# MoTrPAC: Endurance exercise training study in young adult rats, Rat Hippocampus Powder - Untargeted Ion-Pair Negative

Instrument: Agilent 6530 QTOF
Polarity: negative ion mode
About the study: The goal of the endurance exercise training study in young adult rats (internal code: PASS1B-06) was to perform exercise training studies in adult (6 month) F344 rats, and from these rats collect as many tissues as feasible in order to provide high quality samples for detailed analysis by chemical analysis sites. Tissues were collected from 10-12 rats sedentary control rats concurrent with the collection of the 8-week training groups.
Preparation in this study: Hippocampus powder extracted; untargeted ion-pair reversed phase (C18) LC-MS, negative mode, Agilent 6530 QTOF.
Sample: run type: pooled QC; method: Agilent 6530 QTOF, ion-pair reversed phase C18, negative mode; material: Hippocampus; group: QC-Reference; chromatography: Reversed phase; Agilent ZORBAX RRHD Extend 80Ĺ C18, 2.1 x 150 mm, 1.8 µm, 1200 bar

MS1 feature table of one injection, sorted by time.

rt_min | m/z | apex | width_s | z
7.78 | 616.920 | 1.3e3 | 5 | -
7.78 | 483.958 | 1.3e3 | 26 | -
7.78 | 786.978 | 1.2e3 | 7 | -
7.78 | 621.001 | 1.2e3 | 14 | -
7.78 | 631.964 | 1.1e3 | 24 | -
7.78 | 671.981 | 9.7e2 | 16 | -
7.78 | 547.988 | 9.4e2 | 39 | -
7.78 | 551.032 | 9.3e2 | 6 | -
7.78 | 607.949 | 8.5e2 | 12 | -
7.80 | 627.014 | 1.1e3 | 8 | -
7.81 | 982.016 | 1.1e3 | 12 | -
7.81 | 565.964 | 9.2e2 | 17 | -
7.83 | 425.973 | 1.3e3 | 20 | -
7.83 | 513.990 | 9.4e2 | 18 | -
7.83 | 219.977 | 8.3e2 | 7 | -
7.85 | 507.975 | 2.0e3 | 27 | -
7.85 | 501.956 | 9.5e2 | 25 | -
7.85 | 383.983 | 9.4e2 | 16 | -
7.88 | 429.988 | 1.3e3 | 6 | -
7.88 | 631.975 | 8.0e2 | 15 | -
7.90 | 524.980 | 1.1e3 | 8 | -
7.90 | 405.033 | 1.1e3 | 7 | -
7.90 | 1015.063 | 9.9e2 | 4 | -
7.91 | 345.010 | 3.0e3 | 6 | -
7.91 | 669.045 | 2.6e3 | 6 | 1
7.91 | 492.984 | 1.5e3 | 7 | -
7.91 | 754.023 | 1.5e3 | 6 | -
7.91 | 421.000 | 1.4e3 | 12 | -
7.91 | 465.987 | 1.4e3 | 51 | -
7.91 | 522.968 | 1.1e3 | 9 | -
7.91 | 839.004 | 1.1e3 | 4 | -
7.93 | 427.013 | 1.4e3 | 8 | -
7.93 | 503.001 | 1.2e3 | 9 | -
7.93 | 632.965 | 8.2e2 | 7 | -
7.95 | 527.964 | 8.8e2 | 8 | -
7.95 | 390.001 | 7.9e2 | 18 | -
8.00 | 425.970 | 1.1e3 | 9 | -
8.00 | 234.976 | 8.4e2 | 8 | -
8.00 | 398.099 | 8.3e2 | 5 | -
8.01 | 671.074 | 1.3e3 | 5 | -
8.01 | 717.067 | 8.6e2 | 5 | -
8.01 | 662.988 | 7.8e2 | 4 | -
8.03 | 362.048 | 1.5e3 | 8 | -
8.03 | 376.119 | 1.3e3 | 5 | -
8.03 | 447.029 | 8.9e2 | 9 | -
8.05 | 710.097 | 2.3e3 | 6 | 1
8.05 | 695.087 | 2.2e3 | 6 | -
8.05 | 432.017 | 1.8e3 | 5 | -
8.05 | 732.076 | 1.0e3 | 5 | -
8.06 | 725.105 | 1.0e3 | 5 | -
8.18 | 161.913 | 9.3e2 | 18 | -
8.21 | 132.923 | 1.2e3 | 10 | -
8.25 | 217.003 | 1.4e3 | 19 | -
8.25 | 243.899 | 1.2e3 | 12 | -
8.25 | 469.027 | 1.0e3 | 20 | -
8.25 | 565.963 | 8.9e2 | 23 | -
8.26 | 472.002 | 9.2e2 | 21 | -
8.28 | 982.016 | 9.3e2 | 15 | -
8.30 | 483.959 | 1.0e3 | 27 | -
8.30 | 141.017 | 8.7e2 | 17 | -
8.31 | 59.015 | 1.4e3 | 14 | -
8.40 | 358.198 | 1.3e3 | 10 | -
8.40 | 340.993 | 7.8e2 | 11 | -
8.45 | 116.929 | 1.9e3 | 11 | -
8.46 | 225.927 | 7.9e2 | 41 | -
8.48 | 398.982 | 8.4e2 | 15 | -
8.51 | 611.002 | 1.1e3 | 9 | -
8.51 | 545.009 | 1.0e3 | 8 | -
8.53 | 1011.310 | 2.7e3 | 11 | -
8.53 | 368.037 | 1.7e3 | 7 | -
8.53 | 617.021 | 1.7e3 | 9 | -
8.53 | 600.989 | 1.6e3 | 9 | -
8.53 | 791.088 | 1.4e3 | 8 | 1
8.53 | 879.040 | 1.3e3 | 8 | -
8.53 | 964.016 | 1.2e3 | 8 | -
8.53 | 461.997 | 1.1e3 | 6 | -
8.53 | 1122.094 | 8.7e2 | 6 | -
8.55 | 565.167 | 3.4e3 | 5 | 1
8.55 | 1078.134 | 2.7e3 | 6 | 1
8.55 | 535.019 | 2.5e3 | 8 | 1
8.55 | 504.045 | 2.5e3 | 7 | 1
8.55 | 813.074 | 2.2e3 | 8 | 1
8.55 | 1163.104 | 2.0e3 | 6 | 1
8.55 | 794.062 | 2.0e3 | 7 | -
8.55 | 819.086 | 1.9e3 | 7 | 1
8.55 | 1100.121 | 1.7e3 | 6 | -
8.55 | 1106.126 | 1.6e3 | 6 | 1
8.55 | 1099.163 | 1.4e3 | 5 | -
8.55 | 822.060 | 1.4e3 | 5 | -
8.55 | 453.014 | 1.3e3 | 6 | -
8.55 | 815.025 | 1.3e3 | 6 | -
8.55 | 446.050 | 1.2e3 | 3 | -
8.55 | 1191.104 | 1.2e3 | 6 | -
8.55 | 816.044 | 1.2e3 | 9 | -
8.55 | 835.054 | 1.1e3 | 7 | -
8.55 | 1055.011 | 1.1e3 | 8 | -
8.55 | 707.136 | 1.1e3 | 5 | -
8.55 | 446.995 | 1.1e3 | 7 | -
8.55 | 543.998 | 1.0e3 | 5 | -
8.55 | 731.081 | 9.4e2 | 8 | -
8.55 | 1118.083 | 9.4e2 | 6 | -
8.55 | 815.091 | 9.1e2 | 9 | -
8.55 | 901.025 | 8.6e2 | 9 | -
8.56 | 445.981 | 3.2e3 | 6 | -
8.56 | 409.052 | 3.1e3 | 8 | -
8.56 | 526.028 | 2.6e3 | 7 | -
8.56 | 1077.181 | 2.4e3 | 5 | -
8.56 | 444.025 | 2.2e3 | 7 | -
8.56 | 1055.201 | 2.2e3 | 5 | 1
8.56 | 813.069 | 2.1e3 | 6 | 1
8.56 | 361.075 | 1.9e3 | 7 | -
8.56 | 608.030 | 1.9e3 | 7 | -
8.56 | 730.121 | 1.9e3 | 7 | -
8.56 | 529.006 | 1.8e3 | 5 | -
8.56 | 1185.092 | 1.5e3 | 6 | 1
8.56 | 614.047 | 1.4e3 | 10 | -
8.56 | 507.019 | 1.3e3 | 7 | -
8.56 | 587.151 | 1.3e3 | 5 | -
8.56 | 586.049 | 1.0e3 | 7 | -
8.56 | 1184.135 | 9.8e2 | 5 | -
8.56 | 797.103 | 9.5e2 | 5 | -
8.56 | 613.979 | 8.7e2 | 8 | -
8.56 | 992.016 | 8.4e2 | 8 | -
8.56 | 696.050 | 8.2e2 | 9 | -
8.58 | 516.012 | 3.4e3 | 8 | 1
8.58 | 970.033 | 2.1e3 | 8 | 1
8.58 | 690.033 | 1.6e3 | 10 | -
8.58 | 1096.288 | 1.5e3 | 10 | -
8.58 | 685.966 | 1.2e3 | 11 | -
8.58 | 537.993 | 1.1e3 | 9 | -
8.58 | 693.008 | 9.5e2 | 8 | -
8.58 | 986.001 | 9.1e2 | 9 | -
8.58 | 509.994 | 8.9e2 | 8 | -
8.58 | 594.969 | 7.9e2 | 7 | -
8.58 | 920.031 | 7.8e2 | 8 | -
8.60 | 1012.312 | 1.6e3 | 9 | 1
8.61 | 770.943 | 8.5e2 | 18 | -
8.65 | 507.979 | 9.4e2 | 6 | -
8.68 | 141.017 | 1.0e3 | 16 | -
8.75 | 465.987 | 1.0e3 | 21 | -
8.78 | 589.977 | 7.9e2 | 24 | -
8.80 | 243.899 | 8.1e2 | 14 | -
8.81 | 422.996 | 1.4e3 | 16 | -
8.83 | 480.983 | 1.1e3 | 40 | -
8.83 | 132.923 | 9.3e2 | 5 | -
8.85 | 381.010 | 1.2e3 | 22 | -
8.85 | 507.975 | 1.0e3 | 15 | -
8.85 | 231.944 | 9.6e2 | 5 | -
8.85 | 225.927 | 7.9e2 | 15 | -
8.90 | 545.015 | 9.2e2 | 28 | -
8.91 | 390.000 | 8.2e2 | 10 | -
8.93 | 533.031 | 8.0e2 | 7 | -
8.93 | 511.016 | 7.9e2 | 16 | -
8.95 | 469.028 | 1.2e3 | 27 | -
8.95 | 571.853 | 8.8e2 | 21 | -
8.98 | 161.914 | 9.7e2 | 12 | -
9.00 | 124.984 | 1.0e3 | 35 | -
9.00 | 409.044 | 8.3e2 | 8 | -
9.03 | 762.069 | 2.5e3 | 11 | -
9.03 | 980.185 | 2.0e3 | 11 | 1
9.03 | 756.050 | 1.9e3 | 10 | 1
9.03 | 1002.171 | 1.6e3 | 6 | -
9.05 | 677.091 | 3.4e3 | 10 | 1
9.05 | 958.207 | 2.9e3 | 9 | 1
9.05 | 734.068 | 2.0e3 | 11 | 1
9.05 | 753.081 | 1.1e3 | 9 | -
9.05 | 802.312 | 1.1e3 | 11 | 1
9.05 | 810.336 | 9.5e2 | 7 | -
9.06 | 671.075 | 2.6e3 | 7 | 1
9.06 | 667.065 | 2.3e3 | 8 | -
9.06 | 950.194 | 1.5e3 | 5 | 2
9.06 | 972.174 | 1.4e3 | 6 | 2
9.06 | 961.191 | 1.1e3 | 9 | 2
9.06 | 947.183 | 8.1e2 | 6 | -
9.06 | 825.059 | 7.9e2 | 10 | -
9.08 | 841.029 | 1.5e3 | 10 | -
9.08 | 978.981 | 1.3e3 | 5 | -
9.08 | 733.052 | 1.3e3 | 9 | -
9.08 | 669.061 | 1.2e3 | 9 | -
9.08 | 939.202 | 1.2e3 | 6 | 2
9.08 | 57.977 | 1.1e3 | 5 | -
9.08 | 731.097 | 1.1e3 | 8 | -
9.08 | 739.024 | 1.1e3 | 7 | -
9.08 | 737.023 | 8.0e2 | 7 | 1
9.10 | 844.359 | 2.4e3 | 9 | 1
9.10 | 661.127 | 1.3e3 | 5 | -
9.10 | 981.188 | 8.2e2 | 8 | 1
9.11 | 1188.257 | 1.1e3 | 5 | 1
9.13 | 817.160 | 2.4e3 | 6 | -
9.13 | 576.106 | 2.1e3 | 7 | -
9.13 | 826.108 | 1.4e3 | 7 | -
9.13 | 847.044 | 1.3e3 | 12 | -
9.23 | 645.334 | 1.2e3 | 8 | -
9.23 | 736.090 | 1.2e3 | 7 | -
9.23 | 844.161 | 1.0e3 | 5 | -
9.23 | 799.092 | 9.4e2 | 8 | -
9.23 | 866.146 | 8.1e2 | 6 | -
9.23 | 536.068 | 8.1e2 | 4 | -
9.24 | 651.116 | 2.7e3 | 6 | -
9.24 | 862.150 | 1.1e3 | 4 | -
